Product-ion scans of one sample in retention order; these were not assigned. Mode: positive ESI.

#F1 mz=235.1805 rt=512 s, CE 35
TALL (50-100%):
86.0964

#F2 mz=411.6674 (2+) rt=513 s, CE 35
TALL (50-100%):
381.6567
MEDIUM (10-50%):
382.1578 382.6582
SHORT (0-10%):
395.6539 396.1553

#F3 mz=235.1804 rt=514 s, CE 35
TALL (50-100%):
86.0964

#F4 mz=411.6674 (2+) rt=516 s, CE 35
TALL (50-100%):
381.6568
MEDIUM (10-50%):
382.1578 382.6584 395.6540
SHORT (0-10%):
396.1555

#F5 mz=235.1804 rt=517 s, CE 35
TALL (50-100%):
86.0964

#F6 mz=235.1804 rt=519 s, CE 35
TALL (50-100%):
86.0964

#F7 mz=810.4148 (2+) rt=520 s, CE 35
TALL (50-100%):
679.8401 680.3417 736.3823 736.8828
MEDIUM (10-50%):
665.8426 666.3437 680.8422 722.3847 722.8867 737.3848 787.9052 788.4064 1065.5231 1066.5256 1164.5914 1165.5957 1221.6132 1222.6182
SHORT (0-10%):
308.1719 456.2401 538.2806 666.8459 681.3444 723.3881 727.3781 727.8738 728.3744 737.8867 788.9070 792.8975 793.3948 793.8940 994.4868 995.4882 1166.5991 1223.6187

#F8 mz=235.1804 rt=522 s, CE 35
TALL (50-100%):
86.0964

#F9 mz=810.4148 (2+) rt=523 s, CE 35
TALL (50-100%):
679.8401 680.3417 736.3823 736.8827
MEDIUM (10-50%):
665.8425 666.3438 680.8423 722.3844 722.8862 737.3848 787.9047 788.4066 1065.5236 1164.5919 1165.5962 1221.6132 1222.6177
SHORT (0-10%):
308.1721 456.2392 538.2802 666.8449 681.3448 723.3877 727.3773 727.8735 737.8868 788.9085 792.8981 793.3940 793.8934 994.4867 995.4883 1066.5261 1166.5999 1223.6183 1358.6733

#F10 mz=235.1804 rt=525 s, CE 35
TALL (50-100%):
86.0964

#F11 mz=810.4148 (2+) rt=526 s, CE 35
TALL (50-100%):
679.8398 680.3413 736.3819 736.8824
MEDIUM (10-50%):
665.8422 666.3432 680.8420 722.3843 722.8862 737.3844 787.9040 788.4056 1065.5228 1164.5911 1165.5955 1221.6128 1222.6176
SHORT (0-10%):
308.1718 456.2396 666.8450 681.3447 723.3875 727.3771 727.8738 737.8865 788.9083 792.8976 793.3934 793.8931 994.4849 995.4888 1066.5255 1166.5988 1223.6165

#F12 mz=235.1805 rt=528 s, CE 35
TALL (50-100%):
86.0964

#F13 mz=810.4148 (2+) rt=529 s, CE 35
TALL (50-100%):
679.8400 680.3416 736.3821 736.8827
MEDIUM (10-50%):
665.8422 666.3434 680.8423 722.3845 722.8861 737.3846 787.9045 788.4067 1065.5229 1164.5912 1165.5961 1221.6129 1222.6177
SHORT (0-10%):
308.1716 456.2388 666.8453 681.3445 723.3871 727.3771 727.8728 728.3737 737.8871 788.9073 792.8967 793.3942 793.8948 994.4865 995.4896 1066.5258 1166.5996 1223.6165

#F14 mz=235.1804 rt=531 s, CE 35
TALL (50-100%):
86.0964

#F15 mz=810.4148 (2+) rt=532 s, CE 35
TALL (50-100%):
679.8403 680.3419 736.3826 736.8829
MEDIUM (10-50%):
665.8425 666.3441 680.8424 722.3848 722.8866 737.3849 787.9052 788.4070 1065.5239 1066.5255 1164.5919 1165.5962 1166.5985 1221.6139 1222.6177
SHORT (0-10%):
308.1719 456.2393 538.2813 666.8460 681.3453 723.3882 727.3779 727.8742 728.3740 737.8868 788.9070 792.8974 793.3934 793.8956 994.4873 995.4897 1223.6183

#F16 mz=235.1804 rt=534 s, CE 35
TALL (50-100%):
86.0964

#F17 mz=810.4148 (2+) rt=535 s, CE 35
TALL (50-100%):
679.8401 680.3418 736.3823 736.8828
MEDIUM (10-50%):
665.8423 666.3436 680.8422 722.3848 722.8862 737.3846 787.9051 788.4065 1065.5232 1164.5916 1165.5961 1221.6127 1222.6174
SHORT (0-10%):
308.1718 456.2394 666.8459 681.3452 723.3884 727.3759 727.8740 728.3735 737.8860 788.9072 792.8968 793.3945 793.8947 994.4869 995.4907 1066.5256 1166.5979 1223.6183

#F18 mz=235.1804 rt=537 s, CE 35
TALL (50-100%):
86.0964

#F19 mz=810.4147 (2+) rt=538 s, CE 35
TALL (50-100%):
679.8401 680.3417 736.3824 736.8828
MEDIUM (10-50%):
665.8424 666.3438 680.8422 722.3845 722.8865 737.3848 787.9049 788.4069 1065.5237 1164.5916 1165.5959 1221.6130 1222.6180
SHORT (0-10%):
308.1721 456.2393 538.2805 666.8457 681.3447 723.3876 727.3770 727.8744 728.3729 737.8868 788.9080 792.8962 793.3934 793.8939 994.4879 995.4894 1066.5259 1166.5996 1223.6187

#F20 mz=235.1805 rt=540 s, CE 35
TALL (50-100%):
86.0964

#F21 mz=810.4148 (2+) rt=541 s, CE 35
TALL (50-100%):
679.8400 680.3416 736.3822 736.8826
MEDIUM (10-50%):
665.8423 666.3434 680.8421 722.3843 722.8863 737.3846 787.9050 788.4064 1065.5233 1164.5916 1165.5955 1221.6136 1222.6180
SHORT (0-10%):
308.1718 456.2391 538.2808 666.8459 681.3447 723.3888 727.3781 727.8738 728.3743 737.8865 788.9073 792.8964 793.3939 793.8945 994.4868 995.4875 1066.5267 1166.5992 1223.6183

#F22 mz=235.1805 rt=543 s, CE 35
TALL (50-100%):
86.0964

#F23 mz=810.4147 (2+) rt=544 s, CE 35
TALL (50-100%):
679.8398 680.3415 736.3821 736.8826
MEDIUM (10-50%):
665.8423 666.3435 680.8420 722.3843 722.8862 737.3845 787.9045 788.4065 1065.5226 1164.5913 1165.5950 1221.6129 1222.6167
SHORT (0-10%):
308.1716 456.2393 666.8454 681.3458 723.3881 727.3775 727.8735 728.3732 737.8863 788.9059 792.8965 793.3928 793.8934 994.4857 995.4884 1066.5256 1166.5985 1223.6178

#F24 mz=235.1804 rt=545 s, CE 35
TALL (50-100%):
86.0964

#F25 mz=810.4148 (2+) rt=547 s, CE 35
TALL (50-100%):
679.8399 680.3416 736.3820 736.8826
MEDIUM (10-50%):
665.8423 666.3434 680.8421 722.3845 722.8861 737.3846 787.9050 788.4059 1065.5231 1164.5913 1165.5955 1221.6130 1222.6171
SHORT (0-10%):
308.1720 538.2819 666.8451 681.3453 723.3873 727.3779 727.8734 728.3729 737.8868 788.9075 792.8979 793.3934 793.8932 994.4865 995.4879 1066.5254 1166.5966 1223.6189

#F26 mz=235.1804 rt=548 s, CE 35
TALL (50-100%):
86.0964

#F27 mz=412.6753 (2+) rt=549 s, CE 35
TALL (50-100%):
373.6597 374.1610
MEDIUM (10-50%):
374.6611 382.6644 383.1661 387.6567 403.6699 607.2909
SHORT (0-10%):
127.0325 381.6564 382.1571 388.1585 396.6623 397.1640 404.1715 608.2949

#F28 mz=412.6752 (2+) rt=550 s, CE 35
TALL (50-100%):
373.6597 374.1610
MEDIUM (10-50%):
374.6611 382.6645 383.1660 387.6568 403.6699 607.2908
SHORT (0-10%):
127.0325 381.6560 382.1568 388.1585 396.6624 397.1640 404.1716 608.2949

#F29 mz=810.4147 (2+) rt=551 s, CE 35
TALL (50-100%):
679.8401 680.3419 736.3824 736.8829
MEDIUM (10-50%):
665.8425 666.3438 680.8426 722.3846 722.8867 737.3851 787.9054 788.4064 1065.5229 1164.5918 1165.5959 1221.6139 1222.6176
SHORT (0-10%):
242.0596 308.1721 567.2610 568.2627 666.8454 681.3455 723.3876 727.3771 727.8738 737.8872 788.9068 792.8973 793.3938 793.8951 994.4873 995.4905 1066.5266 1166.5996 1223.6196

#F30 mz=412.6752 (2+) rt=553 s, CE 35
TALL (50-100%):
373.6597 374.1610
MEDIUM (10-50%):
374.6610 382.6646 383.1662 387.6568 388.1585 403.6700 607.2910
SHORT (0-10%):
127.0325 381.6558 396.6625 397.1640 404.1716 608.2948

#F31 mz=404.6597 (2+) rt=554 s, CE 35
TALL (50-100%):
374.6493
MEDIUM (10-50%):
375.1508
SHORT (0-10%):
381.6570 608.2628 609.2701 639.2271

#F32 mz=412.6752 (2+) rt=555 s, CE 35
TALL (50-100%):
373.6597 374.1610
MEDIUM (10-50%):
374.6610 382.6645 383.1661 387.6567 388.1585 403.6699 607.2910
SHORT (0-10%):
127.0325 381.6551 396.6624 397.1641 404.1715 608.2949

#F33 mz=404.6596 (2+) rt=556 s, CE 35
TALL (50-100%):
374.6492
MEDIUM (10-50%):
375.1507
SHORT (0-10%):
381.6571 608.2626 609.2701

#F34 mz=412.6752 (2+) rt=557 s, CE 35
TALL (50-100%):
373.6597 374.1610
MEDIUM (10-50%):
374.6611 382.6645 383.1661 387.6568 388.1585 403.6699 404.1715 607.2910
SHORT (0-10%):
127.0325 381.6553 396.6623 397.1642 608.2949

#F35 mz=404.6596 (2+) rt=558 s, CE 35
TALL (50-100%):
374.6491
MEDIUM (10-50%):
375.1507
SHORT (0-10%):
381.6570 608.2627 609.2701

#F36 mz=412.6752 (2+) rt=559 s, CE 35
TALL (50-100%):
373.6597 374.1609
MEDIUM (10-50%):
374.6608 382.6646 383.1661 387.6568 388.1585 403.6700 404.1715 607.2910
SHORT (0-10%):
127.0325 381.6553 396.6624 397.1638 608.2948

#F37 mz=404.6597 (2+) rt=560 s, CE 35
TALL (50-100%):
374.6492
MEDIUM (10-50%):
375.1507
SHORT (0-10%):
381.6571 608.2628 609.2702

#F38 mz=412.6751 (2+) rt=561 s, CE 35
TALL (50-100%):
373.6598 374.1611
MEDIUM (10-50%):
374.6609 382.6646 383.1662 387.6569 388.1586 403.6700 404.1715 607.2911
SHORT (0-10%):
127.0325 381.6553 396.6624 397.1638 608.2947

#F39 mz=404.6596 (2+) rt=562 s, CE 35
TALL (50-100%):
374.6492
MEDIUM (10-50%):
375.1507
SHORT (0-10%):
381.6570 608.2628 609.2701

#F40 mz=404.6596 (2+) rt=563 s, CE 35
TALL (50-100%):
374.6492
MEDIUM (10-50%):
375.1508
SHORT (0-10%):
381.6570 608.2629 609.2700

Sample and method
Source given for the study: Chlamydomonas reinhardtii
MS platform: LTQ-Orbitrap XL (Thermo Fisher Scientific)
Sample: strain: C-9; organism: Chlamydomonas reinhardtii
Study: Chlamydomonas reinhardtii metabolite analysis
